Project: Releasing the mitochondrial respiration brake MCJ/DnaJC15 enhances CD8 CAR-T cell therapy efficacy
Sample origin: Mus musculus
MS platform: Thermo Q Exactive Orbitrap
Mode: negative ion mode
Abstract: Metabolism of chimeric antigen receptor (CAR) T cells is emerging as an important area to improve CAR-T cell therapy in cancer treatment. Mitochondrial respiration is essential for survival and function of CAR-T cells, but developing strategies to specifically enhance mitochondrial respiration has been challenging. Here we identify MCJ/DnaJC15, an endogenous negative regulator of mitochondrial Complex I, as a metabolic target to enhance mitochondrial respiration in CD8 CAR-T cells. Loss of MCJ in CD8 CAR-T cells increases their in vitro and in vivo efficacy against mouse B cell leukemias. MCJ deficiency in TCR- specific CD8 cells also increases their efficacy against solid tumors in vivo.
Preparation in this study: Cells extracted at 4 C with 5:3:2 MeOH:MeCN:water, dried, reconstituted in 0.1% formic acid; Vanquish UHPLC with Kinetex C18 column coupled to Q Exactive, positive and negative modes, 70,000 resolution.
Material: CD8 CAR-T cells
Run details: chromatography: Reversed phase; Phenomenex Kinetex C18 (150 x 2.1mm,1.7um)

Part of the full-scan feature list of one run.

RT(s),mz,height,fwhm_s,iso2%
87,113.036,9.4e4,60,-
87,194.906,9.6e4,42,-
88,89.024,2.0e5,2,-
89,80.917,3.0e5,5,-
89,120.032,1.3e5,17,-
89,86.025,1.1e5,13,-
91,127.001,5.2e5,5,-
91,165.019,2.3e5,2,-
94,126.965,3.9e5,2,-
94,78.959,2.6e5,8,-
95,86.025,1.0e5,20,-
96,187.098,3.9e5,1,-
96,80.917,2.9e5,2,-
97,99.006,6.2e4,31,-
97,187.098,6.0e5,3,-
97,126.965,4.1e5,3,-
98,109.041,6.2e4,5,-
98,127.001,5.6e5,7,-
99,121.030,1.2e5,4,-
99,165.019,2.0e5,2,-
101,112.986,3.3e5,19,-
101,84.991,7.9e4,34,-
101,127.001,5.5e5,2,-
101,89.024,2.4e5,13,-
102,68.014,1.5e5,2,-
103,115.051,9.8e4,13,-
103,127.001,5.7e5,2,-
103,549.242,1.2e5,2,-
103,213.077,1.1e5,3,-
103,116.929,5.8e5,2,-
103,68.014,1.6e5,3,-
104,134.047,1.8e5,2,-
104,111.009,1.5e5,3,-
104,338.101,1.4e5,1,-
104,174.955,1.5e5,6,-
104,296.066,1.1e5,1,-
104,320.110,7.4e4,1,-
104,306.094,7.0e4,1,-
104,82.030,4.9e4,53,-
104,204.124,3.5e5,1,-
